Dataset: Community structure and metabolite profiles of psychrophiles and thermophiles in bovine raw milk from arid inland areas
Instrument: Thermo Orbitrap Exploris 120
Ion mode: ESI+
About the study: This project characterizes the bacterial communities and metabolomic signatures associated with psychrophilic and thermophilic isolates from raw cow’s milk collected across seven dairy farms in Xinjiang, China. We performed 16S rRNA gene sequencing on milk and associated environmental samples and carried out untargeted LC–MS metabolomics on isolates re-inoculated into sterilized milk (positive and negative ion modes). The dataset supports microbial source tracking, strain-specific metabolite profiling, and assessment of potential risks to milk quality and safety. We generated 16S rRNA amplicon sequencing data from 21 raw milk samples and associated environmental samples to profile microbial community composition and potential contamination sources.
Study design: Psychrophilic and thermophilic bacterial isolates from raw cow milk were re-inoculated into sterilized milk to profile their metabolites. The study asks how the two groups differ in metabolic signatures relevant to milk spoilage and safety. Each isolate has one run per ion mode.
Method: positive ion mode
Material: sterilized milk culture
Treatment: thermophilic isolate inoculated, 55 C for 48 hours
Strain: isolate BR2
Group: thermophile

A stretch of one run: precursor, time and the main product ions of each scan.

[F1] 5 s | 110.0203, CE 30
strong (>30%): 87.004 77.999 88.004
medium (5-30%): 42.034 97.010
weak (<5%): 86.007 78.999 110.020 77.001 68.994 96.010 98.014 99.014 90.008

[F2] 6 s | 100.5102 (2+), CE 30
strong (>30%): 59.061 79.018 88.005 56.965 88.023
medium (5-30%): 79.631 179.579 70.012 83.050 51.445 50.239

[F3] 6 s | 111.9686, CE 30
strong (>30%): 88.004 89.002
medium (5-30%): 42.034 97.010 98.007 78.999
weak (<5%): 79.997 100.013 90.001 101.011 91.006 69.994

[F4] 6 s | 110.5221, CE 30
strong (>30%): 87.004 88.004 77.999 42.034
medium (5-30%): 97.010 78.999
weak (<5%): 96.010 89.002 68.994 99.014 100.013

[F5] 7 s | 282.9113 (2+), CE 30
strong (>30%): 231.901 236.879 241.885 213.890
medium (5-30%): 218.869 259.897 211.251 548.867 192.889 215.903

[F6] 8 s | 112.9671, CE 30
strong (>30%): 89.002
medium (5-30%): 98.007 72.937 90.001 42.034 79.997
weak (<5%): 101.011 90.948 99.006 91.001 71.941 80.996 70.942 70.992

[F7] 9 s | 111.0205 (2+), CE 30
strong (>30%): 88.004 87.004 99.512
medium (5-30%): 77.999 89.002 97.010 113.964 115.964 78.999 100.510 133.975 90.507 98.512 88.503 89.507 138.980 131.975
weak (<5%): 111.020 87.506 98.007 117.960 100.013

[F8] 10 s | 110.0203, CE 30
strong (>30%): 87.004 88.004 77.999 42.034
medium (5-30%): 97.010 78.999
weak (<5%): 86.007 96.010 110.020 68.994 77.001 98.014 99.014 107.020

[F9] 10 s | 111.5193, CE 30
strong (>30%): 88.004 89.002
medium (5-30%): 42.034 97.010 78.999 98.007
weak (<5%): 79.997 87.004 100.013 77.999

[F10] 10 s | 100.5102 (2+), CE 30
strong (>30%): 59.061 79.018 70.013 88.005 91.081 86.028

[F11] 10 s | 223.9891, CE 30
strong (>30%): 200.973 165.055 155.976 156.983 177.957
medium (5-30%): 182.963 159.946 174.993 153.916

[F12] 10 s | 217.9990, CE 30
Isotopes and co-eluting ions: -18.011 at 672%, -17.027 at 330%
strong (>30%): 106.629 97.514 92.132 93.866 108.066 65.273

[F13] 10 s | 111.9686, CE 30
strong (>30%): 88.004 89.002
medium (5-30%): 42.034 97.010 78.999 98.007
weak (<5%): 79.997 90.001 100.013 101.011

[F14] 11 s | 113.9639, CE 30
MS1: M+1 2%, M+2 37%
strong (>30%): 72.937 90.001 113.964 90.948
medium (5-30%): 91.001 99.006 42.034 100.006 71.941
weak (<5%): 108.959 44.050 80.996 73.938 55.935 81.995 68.050 100.943 102.011

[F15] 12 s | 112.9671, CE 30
strong (>30%): 89.002
medium (5-30%): 98.008 90.001 72.937 42.034 79.997 99.006
weak (<5%): 90.948 101.011 91.001 71.941 80.996 70.942 109.018

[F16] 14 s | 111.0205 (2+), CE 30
strong (>30%): 88.004 87.004 99.512
medium (5-30%): 89.002 77.999 97.010 113.964 115.964 100.510 133.975 78.999 90.507 98.512 88.503 89.507 131.975 138.980 98.007 87.506
weak (<5%): 111.021 100.014 117.960

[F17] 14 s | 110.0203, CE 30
strong (>30%): 87.004 88.004 77.999
medium (5-30%): 42.034 97.010 78.999
weak (<5%): 86.007 96.010 110.020 68.994 77.001 98.014 99.014

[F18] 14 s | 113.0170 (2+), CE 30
strong (>30%): 89.002 100.510
medium (5-30%): 98.007 72.937 90.001 89.503 117.960 101.509 135.970 90.948 99.006 79.997 91.505 101.011 140.976
weak (<5%): 91.001 131.974 118.968 109.515 98.508 71.940 119.957

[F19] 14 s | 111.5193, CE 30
strong (>30%): 88.004 89.002
medium (5-30%): 42.034 97.010 78.999 98.007
weak (<5%): 79.997 87.004 100.013 101.011 77.999 69.994

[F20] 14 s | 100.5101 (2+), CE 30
strong (>30%): 79.018 59.061 88.005
medium (5-30%): 89.002 70.013 56.965 87.137 51.671 68.069 47.884 161.217 69.925 94.540

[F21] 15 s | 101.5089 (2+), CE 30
strong (>30%): 79.018 70.013
medium (5-30%): 56.965 88.023 67.510 90.526 58.505
weak (<5%): 59.060 61.008 81.521 76.515 99.531 79.520 85.029 60.045 49.500 120.024 97.008 89.002

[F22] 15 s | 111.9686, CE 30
strong (>30%): 88.004 89.002
medium (5-30%): 42.034 97.010 98.007 78.999
weak (<5%): 90.001 79.997 100.014 101.011

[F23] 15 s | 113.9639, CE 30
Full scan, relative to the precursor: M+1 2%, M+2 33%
strong (>30%): 72.937 90.001 113.964 90.948
medium (5-30%): 99.006 91.001 42.034 100.006
weak (<5%): 71.940 108.959 44.050 80.995 55.935 102.011 73.938

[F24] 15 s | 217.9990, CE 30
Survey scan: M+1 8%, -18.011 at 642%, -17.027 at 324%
strong (>30%): 208.013 194.941 52.502 84.928 175.702 79.501

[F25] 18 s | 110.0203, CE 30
strong (>30%): 87.004 88.004 77.999
medium (5-30%): 42.034 97.010 78.999
weak (<5%): 86.007 96.010 68.993 110.020 99.014 77.001

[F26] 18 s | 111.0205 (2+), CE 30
strong (>30%): 88.004 87.004 99.512
medium (5-30%): 89.002 77.999 97.010 113.964 115.964 100.510 78.999 133.975 90.507 98.512 88.503 131.975 89.507 138.981
weak (<5%): 87.506 98.008 111.021 117.960 116.972

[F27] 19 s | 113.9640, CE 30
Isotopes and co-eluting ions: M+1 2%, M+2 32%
strong (>30%): 72.937 90.948 113.964 90.001
medium (5-30%): 99.006 91.001 42.034 108.959
weak (<5%): 100.006 71.941 44.050 80.996 55.935 73.938 102.010 81.996

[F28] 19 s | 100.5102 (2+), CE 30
strong (>30%): 59.061 79.018 88.005 70.013 89.002
medium (5-30%): 97.010 96.014 50.032 61.649 48.682

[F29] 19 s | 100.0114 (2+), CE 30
strong (>30%): 88.004 97.010
medium (5-30%): 59.061 89.002 155.130 168.645 98.007 60.638 47.666 56.494 68.218 67.968 81.233

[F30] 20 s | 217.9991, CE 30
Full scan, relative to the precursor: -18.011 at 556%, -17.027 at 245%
strong (>30%): 148.978 194.942 57.997 208.014 143.017 177.136

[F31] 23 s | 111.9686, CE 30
strong (>30%): 88.004 89.002
medium (5-30%): 97.010 42.034 98.008 78.999
weak (<5%): 90.001 79.997 100.013 101.011 70.942

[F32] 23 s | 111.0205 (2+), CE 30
strong (>30%): 88.004 87.004 99.513
medium (5-30%): 89.002 77.999 97.010 113.964 115.964 100.510 133.975 78.999 90.507 98.512 131.975 88.503 89.507 138.981 87.506
weak (<5%): 98.007 111.021 100.014 117.960

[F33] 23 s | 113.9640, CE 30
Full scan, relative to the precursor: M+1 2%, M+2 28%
strong (>30%): 72.937 113.964 90.948
medium (5-30%): 90.001 99.006 91.001 108.959
weak (<5%): 42.034 71.941 44.050 100.006 55.935 73.938

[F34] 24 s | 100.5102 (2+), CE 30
strong (>30%): 88.004 59.061 79.018 89.002 70.013 97.010
medium (5-30%): 98.008 67.511 115.965 76.453 120.672

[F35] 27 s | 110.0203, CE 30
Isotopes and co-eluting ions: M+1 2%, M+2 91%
strong (>30%): 87.004 88.004 77.999
medium (5-30%): 42.034 97.010
weak (<5%): 78.999 96.009 86.007 77.001 68.994 107.020

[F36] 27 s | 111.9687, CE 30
strong (>30%): 88.004 89.002
medium (5-30%): 97.010 42.034 98.007 78.999
weak (<5%): 79.997 90.001 100.014 101.011 70.942

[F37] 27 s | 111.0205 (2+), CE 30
strong (>30%): 88.004 87.004 99.512
medium (5-30%): 77.999 89.002 97.010 113.964 115.964 100.510 133.975 98.512 131.975 90.507 88.503 89.507 78.999 87.506 138.980 98.008
weak (<5%): 111.021 116.972 100.014

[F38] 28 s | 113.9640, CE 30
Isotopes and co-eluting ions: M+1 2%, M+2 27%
strong (>30%): 72.937 90.948 113.964
medium (5-30%): 90.001 91.001 99.006 108.958
weak (<5%): 42.034 100.006 44.050 71.940 55.935 80.996

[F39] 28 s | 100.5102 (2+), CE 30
strong (>30%): 88.004 89.002 79.018 59.061 97.010 115.964
medium (5-30%): 88.024 88.504 98.007 70.915

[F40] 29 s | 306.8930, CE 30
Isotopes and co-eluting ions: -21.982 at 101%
strong (>30%): 255.881
medium (5-30%): 237.872 283.877

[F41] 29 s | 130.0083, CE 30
strong (>30%): 89.940 107.951 84.045 97.008 125.961
medium (5-30%): 71.930 78.997 120.024 130.009 72.938 114.972 112.956
weak (<5%): 113.964 84.081 102.013 90.948 47.944 59.007

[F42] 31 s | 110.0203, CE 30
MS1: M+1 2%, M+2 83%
strong (>30%): 87.004 88.004 77.999
medium (5-30%): 42.034 97.010
weak (<5%): 86.007 78.999 96.010 77.001 68.993

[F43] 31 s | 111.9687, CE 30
strong (>30%): 88.004 89.002
medium (5-30%): 97.010 42.034 98.007 78.999
weak (<5%): 79.997 90.001 100.014 70.942 99.007 69.994 101.012

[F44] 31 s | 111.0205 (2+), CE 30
strong (>30%): 88.004 87.004 99.512 77.999
medium (5-30%): 89.002 97.010 113.964 98.512 100.510 115.964 131.975 88.503 133.975 89.507 87.506 78.999 90.507 98.007 138.981
weak (<5%): 111.021 100.013 78.500

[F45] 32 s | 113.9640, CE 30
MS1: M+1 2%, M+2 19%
strong (>30%): 72.937 90.948 113.964
medium (5-30%): 90.001 108.959 91.001 99.006
weak (<5%): 44.050 42.034 71.940 100.006 55.935 80.996 73.938

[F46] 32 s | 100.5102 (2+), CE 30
strong (>30%): 88.004 79.018 59.060 97.010 89.002
medium (5-30%): 98.008 88.024 115.965 56.965 100.510 90.526 131.509 116.972 81.613 94.654 154.670 114.390

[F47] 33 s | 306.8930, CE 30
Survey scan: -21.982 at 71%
strong (>30%): 255.882
medium (5-30%): 145.585 258.428 279.023 57.741

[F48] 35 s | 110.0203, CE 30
strong (>30%): 87.004 77.999 88.004
medium (5-30%): 42.034 97.010
weak (<5%): 86.007 96.010 78.999 68.994 77.001

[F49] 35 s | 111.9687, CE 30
strong (>30%): 88.004 89.002
medium (5-30%): 97.010 42.034 98.007 78.999
weak (<5%): 79.997 90.001 100.013 70.942 101.011 108.020 99.006 111.969

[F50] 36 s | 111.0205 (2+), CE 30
strong (>30%): 88.004 87.004 99.512 77.999
medium (5-30%): 89.002 97.010 113.964 98.512 131.975 100.510 115.964 89.507 87.506 133.975 88.503 90.507 78.999 98.007 138.980
weak (<5%): 111.020 78.500 100.014

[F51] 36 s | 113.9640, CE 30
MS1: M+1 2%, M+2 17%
strong (>30%): 72.937 90.948 113.964
medium (5-30%): 90.001 91.001 99.006 108.959
weak (<5%): 44.050 42.034 100.006 73.938 71.941 55.935 68.050

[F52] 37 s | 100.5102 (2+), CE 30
strong (>30%): 88.005 59.061 79.018 89.002 97.010
medium (5-30%): 88.024 56.965 70.013 55.054 83.013 115.965 51.288 77.243 79.942 46.266 82.066

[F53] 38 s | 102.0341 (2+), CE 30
strong (>30%): 79.018 70.013
medium (5-30%): 56.965 67.510 88.023 58.505 90.526
weak (<5%): 61.007 79.520 81.521 76.515 49.499 70.515 99.034

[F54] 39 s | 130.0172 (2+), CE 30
strong (>30%): 88.953
medium (5-30%): 106.964 130.017 128.020 84.045
weak (<5%): 148.978 107.476 87.956 102.022 110.009 112.006 89.940 107.951 101.026 97.008 100.025 60.958 98.471 84.012 124.974 111.010 107.001

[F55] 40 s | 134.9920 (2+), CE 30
strong (>30%): 92.950 84.960
medium (5-30%): 110.961 102.971 125.987 143.997 112.977 116.962
weak (<5%): 128.971 120.981 64.955 113.964 107.086 182.247 75.191 231.612 120.375 56.965 84.410 130.405 217.489

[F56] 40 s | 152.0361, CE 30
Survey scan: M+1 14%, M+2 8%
strong (>30%): 128.020 110.009 100.025 129.021
medium (5-30%): 82.014 130.017 86.993 68.982 111.010 105.004 146.030 101.026 112.006 102.022 83.015 118.035
weak (<5%): 84.012 87.994 147.032 69.983 88.991 106.004

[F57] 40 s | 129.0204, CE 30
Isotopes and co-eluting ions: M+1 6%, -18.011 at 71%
strong (>30%): 88.953
medium (5-30%): 86.956 100.025 86.964 106.964 87.956 82.014 110.009 86.993 129.021 105.004 68.982
weak (<5%): 118.035 84.045 101.025 111.010 102.022 106.005 60.958 83.015 112.007 84.012

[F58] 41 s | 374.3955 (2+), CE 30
strong (>30%): 232.929 236.921
medium (5-30%): 214.919 250.940 254.933 288.886 218.911 362.888 204.934 84.960 255.947 310.021 675.385

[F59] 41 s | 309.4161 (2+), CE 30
strong (>30%): 94.448 213.789

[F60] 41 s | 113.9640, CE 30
strong (>30%): 90.948 72.937 113.964 108.959
medium (5-30%): 90.001 99.006 91.001 44.050
weak (<5%): 90.020 71.941 42.034 71.952 100.006 91.023 71.029 81.014 55.934 84.960 68.050 70.029 86.072 56.965

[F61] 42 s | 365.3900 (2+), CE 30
strong (>30%): 232.929 214.918
medium (5-30%): 250.940 362.889 84.960 158.929 186.923 204.934 344.878 255.946 134.790 77.599

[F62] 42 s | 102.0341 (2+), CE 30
strong (>30%): 79.018 70.013 56.965
medium (5-30%): 58.505 61.007 67.510 81.521 49.499 90.526
weak (<5%): 88.023 79.520 70.514

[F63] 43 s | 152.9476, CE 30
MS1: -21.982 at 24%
strong (>30%): 130.017 129.021
medium (5-30%): 102.022 112.007 101.026 111.969 111.010 84.012 107.001 83.015 148.027 128.020 88.991 147.032 142.155 40.990 118.913
